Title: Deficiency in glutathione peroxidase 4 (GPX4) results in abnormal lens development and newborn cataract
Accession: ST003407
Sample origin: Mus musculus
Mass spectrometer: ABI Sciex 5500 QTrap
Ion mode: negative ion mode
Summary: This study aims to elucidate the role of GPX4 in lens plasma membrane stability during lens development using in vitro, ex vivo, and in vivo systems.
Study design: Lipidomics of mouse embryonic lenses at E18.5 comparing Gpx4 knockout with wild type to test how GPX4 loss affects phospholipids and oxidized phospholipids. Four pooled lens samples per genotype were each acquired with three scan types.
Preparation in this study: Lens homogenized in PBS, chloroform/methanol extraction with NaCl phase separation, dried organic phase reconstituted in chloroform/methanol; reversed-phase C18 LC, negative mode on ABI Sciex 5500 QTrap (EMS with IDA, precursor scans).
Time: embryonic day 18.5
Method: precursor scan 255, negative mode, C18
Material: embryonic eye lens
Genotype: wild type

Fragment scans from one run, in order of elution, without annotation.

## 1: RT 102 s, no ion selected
Abundant (>33%) | 341.57 / 359.14 / 390.43 / 482.50 / 625.57
Less abundant (8-33%) | 402.50

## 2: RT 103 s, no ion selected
Abundant (>33%) | 321.40

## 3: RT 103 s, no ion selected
Abundant (>33%) | 338.00 / 356.29 / 419.25 / 503.18
Less abundant (8-33%) | 472.60

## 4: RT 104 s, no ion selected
Abundant (>33%) | 301.10 / 314.14 / 404.57 / 427.25

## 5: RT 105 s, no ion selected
Abundant (>33%) | 333.57 / 406.25
Less abundant (8-33%) | 360.00

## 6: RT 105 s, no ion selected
Abundant (>33%) | 358.14 / 426.86 / 499.18 / 608.25
Less abundant (8-33%) | 343.71

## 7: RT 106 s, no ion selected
Abundant (>33%) | 339.43 / 527.00
Less abundant (8-33%) | 319.50

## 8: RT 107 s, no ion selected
Abundant (>33%) | 301.69 / 358.64
Less abundant (8-33%) | 386.00
Low abundance (<8%) | 333.29

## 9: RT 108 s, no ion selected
Abundant (>33%) | 368.20 / 385.11 / 398.88 / 475.82

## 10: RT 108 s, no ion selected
Abundant (>33%) | 386.67
Less abundant (8-33%) | 300.88 / 358.50 / 427.20

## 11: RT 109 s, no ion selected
Abundant (>33%) | 339.20 / 397.00 / 421.38 / 507.00 / 591.50
Less abundant (8-33%) | 320.00 / 371.40

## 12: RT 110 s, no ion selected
Abundant (>33%) | 358.83
Less abundant (8-33%) | 324.00 / 405.00 / 458.40

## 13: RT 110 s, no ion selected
Abundant (>33%) | 311.77 / 343.25 / 358.00 / 373.57 / 546.43
Less abundant (8-33%) | 338.80 / 745.71

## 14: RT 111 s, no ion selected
Abundant (>33%) | 360.38
Less abundant (8-33%) | 320.33 / 347.15 / 389.00 / 398.00 / 409.75 / 427.00 / 459.11

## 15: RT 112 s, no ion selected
Abundant (>33%) | 341.05
Less abundant (8-33%) | 358.80
Low abundance (<8%) | 587.71

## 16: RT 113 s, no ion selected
Abundant (>33%) | 317.00 / 338.50 / 359.31 / 398.43
Less abundant (8-33%) | 328.75 / 532.71

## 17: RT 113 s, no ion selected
Abundant (>33%) | 313.18 / 389.14 / 438.00 / 531.00
Less abundant (8-33%) | 340.71 / 354.85
Low abundance (<8%) | 408.50

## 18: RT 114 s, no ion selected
Abundant (>33%) | 315.25 / 359.14 / 372.12 / 522.00
Less abundant (8-33%) | 302.71 / 387.71 / 406.60 / 427.24

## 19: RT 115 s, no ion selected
Abundant (>33%) | 359.48
Less abundant (8-33%) | 319.67 / 388.60 / 535.00
Low abundance (<8%) | 300.50

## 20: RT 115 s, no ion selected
Abundant (>33%) | 314.84 / 323.66 / 358.79
Less abundant (8-33%) | 301.55 / 404.64 / 412.00 / 428.00 / 481.00

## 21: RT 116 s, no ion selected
Abundant (>33%) | 342.67 / 379.11 / 418.79 / 493.50
Less abundant (8-33%) | 301.00 / 472.00

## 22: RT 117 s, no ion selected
Abundant (>33%) | 302.43 / 340.50 / 353.50 / 359.67 / 416.75 / 426.75
Less abundant (8-33%) | 555.64

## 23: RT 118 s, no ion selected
Abundant (>33%) | 314.48 / 322.33 / 339.00 / 358.80 / 420.12 / 574.00
Less abundant (8-33%) | 399.40 / 470.11
Low abundance (<8%) | 328.50

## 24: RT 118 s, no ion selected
Abundant (>33%) | 301.25 / 321.25 / 341.00 / 358.74
Less abundant (8-33%) | 427.64 / 446.36 / 544.33

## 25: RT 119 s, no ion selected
Abundant (>33%) | 301.89 / 345.00 / 358.71 / 388.00 / 404.67 / 553.00
Less abundant (8-33%) | 322.60 / 398.29 / 427.50 / 466.60
Low abundance (<8%) | 558.50

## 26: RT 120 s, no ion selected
Abundant (>33%) | 358.00 / 365.31 / 379.50 / 404.00 / 417.57 / 428.67
Less abundant (8-33%) | 339.20 / 349.15 / 532.29

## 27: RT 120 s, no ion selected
Abundant (>33%) | 304.25 / 314.44 / 324.00 / 334.60 / 340.46 / 359.00 / 388.43 / 397.73 / 417.76
Less abundant (8-33%) | 470.60 / 540.00

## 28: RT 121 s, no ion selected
Abundant (>33%) | 318.80 / 403.25 / 426.40
Less abundant (8-33%) | 303.50 / 326.75 / 343.18 / 353.25 / 359.40 / 387.46 / 594.40
Low abundance (<8%) | 323.75

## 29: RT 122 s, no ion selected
Abundant (>33%) | 358.92 / 536.00
Less abundant (8-33%) | 302.83 / 321.40 / 339.00 / 388.25 / 398.85 / 404.75 / 418.25 / 456.40 / 482.60
Low abundance (<8%) | 324.00

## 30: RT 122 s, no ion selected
Abundant (>33%) | 319.00 / 418.18 / 515.00
Less abundant (8-33%) | 301.15 / 333.25 / 342.29 / 346.43 / 380.64 / 399.24 / 403.85

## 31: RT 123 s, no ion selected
Abundant (>33%) | 319.00 / 339.15 / 354.50 / 363.57
Less abundant (8-33%) | 432.60

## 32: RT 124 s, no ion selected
Abundant (>33%) | 328.60 / 341.38 / 358.60 / 391.73 / 400.00 / 418.92 / 447.00
Less abundant (8-33%) | 301.50 / 323.29

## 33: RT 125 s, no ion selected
Abundant (>33%) | 358.00 / 418.92 / 670.00
Less abundant (8-33%) | 314.50 / 398.29 / 406.15 / 427.00
Low abundance (<8%) | 301.50

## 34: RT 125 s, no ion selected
Abundant (>33%) | 418.10
Less abundant (8-33%) | 345.18 / 358.71
Low abundance (<8%) | 378.29 / 433.40 / 492.20 / 532.36

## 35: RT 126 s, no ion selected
Abundant (>33%) | 319.50 / 340.00 / 354.71 / 359.40 / 388.42 / 404.50 / 435.73 / 492.42
Less abundant (8-33%) | 332.00 / 531.29

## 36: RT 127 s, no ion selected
Abundant (>33%) | 358.94 / 398.00 / 572.00
Less abundant (8-33%) | 302.20 / 320.60 / 450.00 / 471.75 / 537.60
Low abundance (<8%) | 342.50 / 380.00 / 386.80 / 501.29

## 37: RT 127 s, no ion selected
Abundant (>33%) | 323.17 / 342.25 / 469.00 / 548.00
Less abundant (8-33%) | 302.40 / 314.50 / 350.64 / 359.14 / 386.18 / 406.15 / 438.75 / 618.53
Low abundance (<8%) | 561.50

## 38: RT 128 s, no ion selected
Abundant (>33%) | 452.19 / 540.35
Less abundant (8-33%) | 480.42 / 530.13
Low abundance (<8%) | 343.74 / 358.73 / 392.92 / 402.58 / 425.17 / 510.67 / 520.53 / 524.26 / 557.91 / 620.00

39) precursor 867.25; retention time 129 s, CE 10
Abundant (>33%) | 473.18 / 474.21
Less abundant (8-33%) | 256.26 / 325.17 / 475.25 / 479.15
Low abundance (<8%) | 255.21 / 255.55 / 281.20 / 303.24 / 315.21 / 338.94 / 351.28 / 388.18 / 452.18 / 474.85 / 475.89 / 480.17

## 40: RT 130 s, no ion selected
Abundant (>33%) | 452.21 / 540.39
Less abundant (8-33%) | 480.20 / 530.70
Low abundance (<8%) | 409.02 / 423.04 / 510.26 / 520.32 / 524.30

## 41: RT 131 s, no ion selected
Abundant (>33%) | 452.18 / 540.22
Less abundant (8-33%) | 480.22 / 530.78
Low abundance (<8%) | 392.81 / 423.16 / 510.07 / 520.34 / 524.42

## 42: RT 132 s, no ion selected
Abundant (>33%) | 452.22 / 540.31
Less abundant (8-33%) | 480.22 / 530.82
Low abundance (<8%) | 392.78 / 423.37 / 437.30 / 510.04 / 520.12 / 524.37 / 548.50 / 586.16

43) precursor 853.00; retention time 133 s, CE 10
Abundant (>33%) | 473.19 / 852.92
Less abundant (8-33%) | 329.09 / 356.96 / 388.98 / 492.91 / 499.04 / 542.95 / 564.96 / 566.91 / 579.01 / 592.89 / 596.94 / 628.89 / 648.85 / 692.88 / 792.90 / 832.84

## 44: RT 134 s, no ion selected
Abundant (>33%) | 540.37
Less abundant (8-33%) | 480.24
Low abundance (<8%) | 321.70 / 386.74 / 418.92 / 438.75 / 452.17 / 531.30

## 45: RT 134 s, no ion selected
Abundant (>33%) | 540.34
Less abundant (8-33%) | 452.39 / 480.28 / 530.28
Low abundance (<8%) | 359.31 / 423.29 / 437.03 / 461.12

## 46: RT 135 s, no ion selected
Abundant (>33%) | 540.32
Less abundant (8-33%) | 480.47
Low abundance (<8%) | 452.14 / 530.80

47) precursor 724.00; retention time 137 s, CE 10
Abundant (>33%) | 446.96 / 583.99 / 703.88 / 723.88
Less abundant (8-33%) | 302.21 / 306.87 / 347.04 / 386.90 / 411.08 / 418.92 / 424.02 / 433.85 / 453.85 / 466.92 / 467.94 / 537.94 / 663.89 / 683.90

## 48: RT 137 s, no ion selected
Abundant (>33%) | 540.33
Less abundant (8-33%) | 480.37
Low abundance (<8%) | 319.67 / 340.14 / 406.00 / 423.80 / 447.92 / 452.14 / 530.40

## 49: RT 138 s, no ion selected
Abundant (>33%) | 540.29
Less abundant (8-33%) | 452.28 / 480.24
Low abundance (<8%) | 530.78 / 557.00

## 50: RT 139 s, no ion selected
Abundant (>33%) | 480.41 / 540.30
Less abundant (8-33%) | 452.19 / 530.48
Low abundance (<8%) | 358.91 / 427.50 / 440.00

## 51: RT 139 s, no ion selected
Abundant (>33%) | 540.27
Less abundant (8-33%) | 480.19
Low abundance (<8%) | 322.43 / 343.00 / 351.67 / 366.12 / 399.00 / 452.12 / 530.91 / 572.00

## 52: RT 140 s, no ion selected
Abundant (>33%) | 540.31
Less abundant (8-33%) | 480.20
Low abundance (<8%) | 452.14 / 530.17 / 553.62 / 638.86

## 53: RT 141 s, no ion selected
Abundant (>33%) | 540.27
Less abundant (8-33%) | 480.16
Low abundance (<8%) | 343.00 / 351.40 / 358.82 / 379.09 / 423.50 / 452.50 / 494.60 / 530.76

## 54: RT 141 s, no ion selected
Abundant (>33%) | 480.34 / 540.31
Less abundant (8-33%) | 452.16 / 530.12
Low abundance (<8%) | 323.18 / 358.29 / 369.00 / 386.11 / 399.00 / 436.60 / 470.64 / 586.60

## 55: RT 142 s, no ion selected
Abundant (>33%) | 540.27
Less abundant (8-33%) | 319.00 / 480.13 / 530.94
Low abundance (<8%) | 358.60 / 383.50 / 399.40 / 452.17 / 462.00

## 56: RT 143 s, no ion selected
Abundant (>33%) | 480.43 / 540.33
Less abundant (8-33%) | 530.36
Low abundance (<8%) | 303.00 / 322.60 / 339.00 / 383.88 / 399.85 / 422.83 / 452.11 / 524.25 / 587.16

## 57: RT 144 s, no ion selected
Abundant (>33%) | 480.34 / 540.65
Less abundant (8-33%) | 360.00 / 452.16 / 530.21
Low abundance (<8%) | 319.50 / 339.70 / 347.31 / 393.20 / 404.71 / 492.25 / 587.00

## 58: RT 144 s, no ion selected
Abundant (>33%) | 540.27
Less abundant (8-33%) | 480.18
Low abundance (<8%) | 339.57 / 378.42 / 422.00 / 452.03 / 511.33 / 524.60 / 530.80 / 556.00

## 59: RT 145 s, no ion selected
Abundant (>33%) | 452.16 / 480.14 / 540.36
Less abundant (8-33%) | 531.20
Low abundance (<8%) | 301.57 / 314.76 / 321.00 / 377.14 / 428.29 / 491.69

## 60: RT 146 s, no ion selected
Abundant (>33%) | 540.21
Less abundant (8-33%) | 452.23 / 480.12 / 530.93
Low abundance (<8%) | 354.48 / 358.64 / 376.83 / 382.60 / 403.80 / 427.80 / 486.15

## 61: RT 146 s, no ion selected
Abundant (>33%) | 540.37
Less abundant (8-33%) | 452.13 / 480.07 / 532.41
Low abundance (<8%) | 397.40 / 406.71 / 446.29

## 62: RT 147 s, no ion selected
Abundant (>33%) | 480.20 / 540.25
Less abundant (8-33%) | 321.00 / 452.09 / 531.42
Low abundance (<8%) | 357.80 / 417.55 / 424.75 / 443.00 / 488.60 / 512.50 / 684.82

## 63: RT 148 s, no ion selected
Abundant (>33%) | 480.69 / 540.27
Less abundant (8-33%) | 452.11
Low abundance (<8%) | 339.40 / 358.64 / 365.71 / 398.91 / 402.43 / 423.54 / 497.50 / 524.14 / 530.73 / 620.75

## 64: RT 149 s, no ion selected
Abundant (>33%) | 540.27
Less abundant (8-33%) | 452.06 / 480.21
Low abundance (<8%) | 302.92 / 339.40 / 358.43 / 372.00 / 438.40 / 531.50

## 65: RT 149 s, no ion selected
Abundant (>33%) | 452.28 / 540.27
Less abundant (8-33%) | 319.00 / 480.18 / 531.25 / 567.00
Low abundance (<8%) | 339.00 / 342.80 / 358.91 / 365.71 / 446.15 / 513.00

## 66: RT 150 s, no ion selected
Abundant (>33%) | 540.31
Less abundant (8-33%) | 452.16 / 480.44
Low abundance (<8%) | 322.83 / 340.17 / 358.69 / 422.88 / 427.25 / 530.25

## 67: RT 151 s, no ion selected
Abundant (>33%) | 540.36
Less abundant (8-33%) | 452.00 / 480.63
Low abundance (<8%) | 358.95 / 362.00 / 378.25 / 443.00 / 531.53

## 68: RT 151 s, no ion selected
Abundant (>33%) | 540.29
Less abundant (8-33%) | 387.50 / 405.00 / 480.23 / 530.25
Low abundance (<8%) | 355.57 / 359.00 / 378.60 / 452.22

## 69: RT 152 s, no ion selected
Abundant (>33%) | 480.23 / 540.37
Less abundant (8-33%) | 359.88 / 385.00 / 399.29 / 452.18 / 532.00
Low abundance (<8%) | 327.50 / 382.55 / 511.60 / 586.40

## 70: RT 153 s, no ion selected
Abundant (>33%) | 540.41
Less abundant (8-33%) | 320.70 / 358.76 / 452.07
Low abundance (<8%) | 302.36 / 326.75 / 344.00 / 370.00 / 379.40 / 398.85 / 480.24 / 511.60 / 530.73

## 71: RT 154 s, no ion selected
Abundant (>33%) | 540.27
Less abundant (8-33%) | 419.00 / 452.29 / 480.13
Low abundance (<8%) | 302.60 / 319.60 / 359.10 / 379.19 / 403.57 / 519.50 / 530.11

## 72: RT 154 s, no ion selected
Abundant (>33%) | 540.38
Less abundant (8-33%) | 321.33 / 343.31 / 480.69 / 532.09
Low abundance (<8%) | 313.18 / 358.50 / 365.25 / 404.00 / 422.25 / 448.00 / 452.41

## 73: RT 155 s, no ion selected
Abundant (>33%) | 481.06 / 540.42
Less abundant (8-33%) | 452.06 / 530.31
Low abundance (<8%) | 314.00 / 371.29 / 401.22 / 422.00 / 505.29 / 605.29

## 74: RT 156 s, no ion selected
Abundant (>33%) | 452.94 / 531.95 / 540.26
Less abundant (8-33%) | 320.92 / 362.60 / 382.00 / 480.67 / 616.00
Low abundance (<8%) | 355.20 / 386.50 / 520.50 / 707.71
